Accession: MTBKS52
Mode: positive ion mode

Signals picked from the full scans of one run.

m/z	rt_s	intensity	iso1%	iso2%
128.953	645	3.6e1	-	-
241.889	646	1.8e1	-	-
169.980	646	1.4e1	-	-
275.201	646	1.1e1	-	-
540.299	646	1.1e1	-	-
139.989	647	3.2e1	-	-
141.960	648	3.4e1	-	-
158.000	648	9.5e0	-	-
159.970	649	1.2e1	-	-
111.985	649	1.4e1	-	-
117.962	649	1.3e1	-	-
115.964	650	1.7e1	-	-
140.999	650	1.6e1	-	-
159.964	652	9.6e0	-	-
186.960	653	3.3e1	-	-
165.989	654	1.1e1	-	-
115.967	655	2.2e1	-	-
520.260	655	1.5e1	-	-
112.516	656	1.5e1	-	-
101.074	656	1.3e1	-	-
159.971	657	1.3e1	-	-
278.224	657	3.8e1	-	-
140.996	657	1.3e1	-	-
158.003	657	1.2e1	-	-
154.993	659	1.8e1	-	-
117.965	659	1.1e1	-	-
153.982	659	1.1e1	-	-
112.961	659	1.0e1	-	-
184.986	660	3.1e1	-	-
156.994	660	1.0e1	-	-
130.966	661	3.9e1	-	-
114.968	661	9.1e0	-	-
111.980	662	1.7e1	-	-
186.957	662	3.1e1	-	-
140.996	662	2.1e1	-	-
331.134	662	1.1e1	-	-
139.990	663	3.6e1	-	-
113.016	663	1.5e1	-	-
130.969	664	2.7e1	-	-
115.966	664	2.4e1	-	-
159.972	664	1.1e1	-	-
154.993	665	1.8e1	-	-
100.014	665	1.2e1	-	-
371.362	666	1.3e1	-	-
111.980	666	1.8e1	-	-
505.256	668	4.4e1	-	-
241.888	668	1.7e1	-	-
243.889	668	9.1e0	-	-
487.247	669	3.2e1	-	-
112.955	669	9.1e0	-	-
528.240	670	1.5e1	-	-
334.248	670	3.9e1	-	-
156.963	672	1.1e1	-	-
480.296	672	2.3e1	-	-
101.070	672	1.1e1	-	-
241.889	673	1.3e1	-	-
542.322	674	2.7e1	-	-
159.964	674	1.1e1	-	-
145.959	674	9.1e0	-	-
112.957	675	8.8e0	-	-
128.952	675	2.7e1	-	-
636.195	675	1.0e1	-	-
337.280	676	2.2e1	-	-
601.258	676	2.0e1	-	-
542.313	677	2.5e1	-	-
635.205	677	2.6e1	-	-
580.283	677	2.5e1	-	-
480.285	677	1.5e1	-	-
412.208	677	1.4e1	-	-
288.630	677	1.1e1	-	-
143.961	678	2.4e1	-	-
154.994	678	1.8e1	-	-
561.273	678	1.5e1	-	-
596.309	678	1.2e1	-	-
353.272	679	5.1e1	-	-
139.988	679	3.5e1	-	-
537.299	679	3.4e1	-	-
353.265	679	4.8e1	-	-
335.253	679	1.2e1	-	-
186.964	680	3.9e1	-	-
635.194	680	2.4e1	-	-
633.212	680	2.0e1	-	-
240.100	680	1.6e1	-	-
169.979	680	1.3e1	-	-
497.315	680	1.8e1	-	-
100.014	680	1.1e1	-	-
633.199	681	2.5e1	-	-
601.270	681	2.1e1	-	-
165.980	681	8.5e0	-	-
115.966	682	2.9e1	-	-
581.288	682	1.2e1	-	-
139.020	682	1.0e1	-	-
117.964	682	9.1e0	-	-
635.207	683	2.1e1	-	-
130.970	683	2.9e1	-	-
337.272	683	1.6e1	-	-
524.282	683	1.0e1	-	-
128.955	684	2.9e1	-	-
113.016	684	1.8e1	-	-
471.140	685	9.1e0	-	-
184.985	686	2.6e1	-	-
259.205	686	1.1e1	-	-
159.972	686	1.0e1	-	-
141.964	687	4.1e1	-	-
559.179	688	1.6e1	-	-
275.200	688	1.0e1	-	-
139.991	689	4.3e1	-	-
542.327	689	3.2e1	-	-
412.208	689	2.2e1	-	-
113.016	689	1.6e1	-	-
240.100	689	9.1e0	-	-
488.252	690	2.8e1	-	-
229.049	691	1.1e1	-	-
413.209	691	9.1e0	-	-
412.200	692	1.4e1	-	-
500.271	692	1.3e1	-	-
141.960	693	2.9e1	-	-
261.218	693	1.8e1	-	-
505.249	693	1.7e1	-	-
532.351	693	1.4e1	-	-
522.353	693	4.0e1	-	-
452.236	693	2.5e1	-	-
538.307	693	2.0e1	-	-
128.952	694	2.7e1	-	-
528.243	694	1.0e1	-	-
171.994	694	9.1e0	-	-
507.271	694	2.6e1	-	-
182.975	694	1.9e1	-	-
165.990	694	1.5e1	-	-
139.025	694	1.1e1	-	-
532.344	696	1.2e1	-	-
184.985	696	2.4e1	-	-
140.971	696	1.0e1	-	-
130.968	698	2.1e1	-	-
163.994	699	9.1e0	-	-
111.520	700	3.0e1	-	-
184.989	700	2.8e1	-	-
261.220	700	1.5e1	-	-
635.205	700	1.2e1	-	-
114.022	700	1.1e1	-	-
241.886	701	1.7e1	-	-
538.309	701	1.5e1	-	-
100.011	701	1.2e1	-	-
337.278	702	5.1e1	26	-
182.972	702	2.2e1	-	-
619.281	702	1.7e1	-	-
597.298	702	2.5e1	-	-
117.961	703	1.3e1	-	-
113.016	703	2.2e1	-	-
145.952	704	1.8e1	-	-
112.959	704	1.2e1	-	-
101.510	704	9.1e0	-	-
141.963	706	4.4e1	-	-
140.996	706	1.6e1	-	-
145.956	706	1.6e1	-	-
522.283	707	4.4e1	-	-
128.951	707	2.2e1	-	-
280.233	708	1.9e1	-	-
101.068	708	1.3e1	-	-
157.999	708	1.1e1	-	-
130.971	709	2.4e1	-	-
142.996	709	9.6e0	-	-
165.990	709	1.6e1	-	-
522.290	710	3.1e1	-	-
523.278	710	1.4e1	-	-
507.274	710	1.2e1	-	-
156.992	711	1.0e1	-	-
137.966	711	9.6e0	-	-
159.972	711	9.1e0	-	-
335.149	711	9.1e0	-	-
115.966	712	2.3e1	-	-
139.023	713	1.0e1	-	-
128.954	714	2.8e1	-	-
100.014	714	1.3e1	-	-
529.263	714	1.1e1	-	-
184.986	714	3.5e1	-	-
113.967	715	3.7e1	-	-
112.520	715	1.8e1	-	-
335.267	716	3.4e1	-	-
489.257	716	2.7e1	-	-
143.961	716	2.9e1	-	-
110.019	717	4.1e1	-	-
141.986	717	2.2e1	-	-
130.967	717	2.0e1	-	-
156.985	717	9.8e0	-	-
335.262	719	4.0e1	-	-
313.240	720	2.4e1	-	-
313.910	720	9.1e0	-	-
101.071	720	1.2e1	-	-
142.993	721	1.1e1	-	-
468.380	721	1.0e1	-	-
117.962	722	1.0e1	-	-
128.954	722	2.0e1	-	-
424.367	722	9.1e0	-	-
101.009	724	8.6e0	-	-
313.243	724	1.8e1	-	-
100.012	724	1.0e1	-	-
401.278	725	2.2e1	-	-
445.318	725	1.8e1	-	-
243.887	725	1.5e1	-	-
140.996	725	2.4e1	-	-
156.990	725	1.0e1	-	-
112.961	725	8.5e0	-	-
115.965	726	2.8e1	-	-
145.955	726	1.6e1	-	-
141.992	726	1.5e1	-	-
154.995	726	1.4e1	-	-
366.333	726	1.0e1	-	-
184.987	726	4.2e1	-	-
241.888	727	1.8e1	-	-
117.961	727	1.3e1	-	-
114.016	727	9.1e0	-	-
454.289	728	4.6e1	-	-
158.000	728	1.0e1	-	-
366.309	729	1.0e1	-	-
579.293	729	2.9e1	-	-
128.957	730	1.9e1	-	-
455.291	730	1.1e1	-	-
128.951	730	1.8e1	-	-
137.964	730	1.1e1	-	-
142.993	730	9.1e0	-	-
143.961	731	3.4e1	-	-
115.966	731	2.4e1	-	-
243.889	732	1.4e1	-	-
518.315	732	8.7e0	-	-
111.520	733	3.9e1	-	-
101.070	733	1.7e1	-	-
619.273	733	9.1e0	-	-
384.307	733	1.3e1	-	-
141.968	734	4.5e1	-	-
523.358	735	3.6e1	-	-
145.956	735	2.0e1	-	-
158.965	736	4.4e1	-	-
115.964	736	2.1e1	-	-
223.990	737	1.3e1	-	-
101.074	737	8.9e0	-	-
141.959	738	3.6e1	-	-
141.987	738	2.1e1	-	-
361.236	739	2.4e1	-	-
243.886	740	1.7e1	-	-
130.971	740	1.7e1	-	-
141.989	741	2.3e1	-	-
110.019	742	3.8e1	-	-
101.071	742	1.2e1	-	-
165.988	742	1.3e1	-	-
158.964	743	3.7e1	-	-
223.991	743	1.5e1	-	-
335.260	744	1.6e1	-	-
114.014	744	1.0e1	-	-
145.962	744	1.4e1	-	-
130.971	745	1.6e1	-	-
111.976	745	1.0e1	-	-
112.961	746	1.0e1	-	-
115.969	747	2.9e1	-	-
100.012	747	1.7e1	-	-
245.885	747	9.1e0	-	-
140.998	748	2.7e1	-	-
113.016	748	2.2e1	-	-
335.264	748	2.0e1	-	-
480.311	748	1.1e1	-	-
142.990	748	9.1e0	-	-
130.970	749	1.3e1	-	-
141.962	749	4.6e1	-	-
158.966	749	3.6e1	-	-
145.958	749	1.9e1	-	-
144.985	749	1.1e1	-	-
523.354	750	3.1e1	-	-
112.519	750	3.0e1	-	-
110.017	750	2.8e1	-	-
158.004	750	1.2e1	-	-
138.979	751	1.4e1	-	-
137.968	752	1.3e1	-	-
156.987	752	1.3e1	-	-
184.988	752	4.3e1	-	-
143.963	752	4.3e1	-	-
117.962	752	1.3e1	-	-
112.516	753	2.3e1	-	-
128.955	753	2.2e1	-	-
182.968	754	2.6e1	-	-
140.995	754	2.1e1	-	-
186.950	754	1.3e1	-	-
178.996	754	9.1e0	-	-
154.996	754	9.4e0	-	-
158.004	755	1.2e1	-	-
125.969	756	1.2e1	-	-
101.071	757	1.5e1	-	-
195.992	757	1.0e1	-	-
241.889	758	2.0e1	-	-
158.964	758	4.4e1	-	-
149.026	758	3.4e1	-	-
142.992	758	1.9e1	-	-
145.959	758	1.8e1	-	-
205.089	758	1.0e1	-	-
223.993	759	1.9e1	-	-
184.989	759	4.1e1	-	-
138.979	759	9.4e0	-	-
154.990	760	1.7e1	-	-
113.966	760	4.6e1	-	-
140.998	760	2.6e1	-	-
245.883	760	1.1e1	-	-
159.966	760	9.1e0	-	-
141.984	761	3.0e1	-	-
141.957	761	2.8e1	-	-
115.966	763	3.7e1	-	-
156.989	763	1.5e1	-	-
178.996	763	1.3e1	-	-
182.964	764	2.0e1	-	-
157.998	764	9.1e0	-	-
241.889	764	2.4e1	-	-
149.022	765	1.6e1	-	-
101.009	765	9.1e0	-	-
137.965	765	1.5e1	-	-
141.961	766	5.1e1	-	-
113.016	766	2.6e1	-	-
141.983	766	3.6e1	-	-
113.963	766	3.3e1	14	-
165.990	766	2.2e1	-	-
241.882	766	1.8e1	-	-
128.953	766	1.3e1	-	-
154.967	767	1.6e1	-	-
178.991	767	1.1e1	-	-
313.914	767	9.1e0	-	-
140.996	767	2.8e1	-	-
128.949	767	1.4e1	-	-
101.072	767	1.1e1	-	-
182.970	769	2.7e1	-	-
256.918	769	1.1e1	-	-
154.991	769	1.6e1	-	-
141.959	770	3.0e1	-	-
145.957	771	1.7e1	-	-
138.976	771	1.0e1	-	-
149.028	772	1.7e1	-	-
165.995	773	2.2e1	-	-
241.888	773	1.8e1	-	-
137.966	773	1.5e1	-	-
128.954	774	1.7e1	-	-
143.960	775	3.1e1	-	-
140.954	775	9.1e0	-	-
145.962	775	1.8e1	-	-
156.993	775	1.4e1	-	-
141.987	776	3.0e1	-	-
140.995	777	2.9e1	-	-
112.517	777	2.6e1	-	-
141.962	777	4.5e1	-	-
223.990	777	1.7e1	-	-
101.073	778	1.0e1	-	-
241.889	778	2.2e1	-	-
113.965	779	3.0e1	-	-
182.969	780	2.9e1	-	-
531.271	780	2.0e1	-	-
509.291	780	1.7e1	-	-
256.919	780	1.0e1	-	-
159.971	781	9.1e0	-	-
223.995	782	1.7e1	-	-
101.009	783	1.0e1	-	-
117.961	783	1.9e1	-	-
101.072	783	1.6e1	-	-
101.508	784	1.1e1	-	-
149.029	784	9.6e0	-	-
165.989	784	2.2e1	-	-
130.961	787	9.1e0	-	-
145.960	788	2.1e1	-	-
100.012	789	1.8e1	-	-
140.957	789	9.4e0	-	-
158.964	789	4.1e1	-	-
137.967	790	1.3e1	-	-
243.887	791	3.0e1	-	-
184.985	791	4.8e1	-	-
141.982	793	4.6e1	-	-
137.972	793	1.5e1	-	-
337.280	794	1.7e1	-	-
112.961	794	1.3e1	-	-
313.904	794	1.1e1	-	-
141.959	794	3.1e1	-	-
182.966	795	3.0e1	-	-
113.966	795	2.5e1	-	-
101.071	796	1.8e1	-	-
156.989	796	1.7e1	-	-
125.969	796	1.3e1	-	-
158.966	796	2.9e1	-	-
243.888	797	3.1e1	-	-
100.011	799	1.9e1	-	-
165.995	801	2.1e1	-	-
337.272	801	2.6e1	-	-
291.883	801	9.1e0	-	-
141.985	802	3.0e1	-	-
182.962	802	2.9e1	-	-
113.965	802	2.5e1	-	-
117.964	803	1.3e1	-	-
243.887	803	3.2e1	-	-
156.992	803	1.0e1	-	-
186.980	804	4.1e1	-	-
182.971	804	2.8e1	-	-
241.890	804	2.1e1	-	-
128.951	804	1.3e1	-	-
112.517	805	3.6e1	-	-
223.990	805	2.1e1	-	-
286.904	805	9.1e0	-	-
165.989	805	1.8e1	-	-
101.010	805	9.1e0	-	-
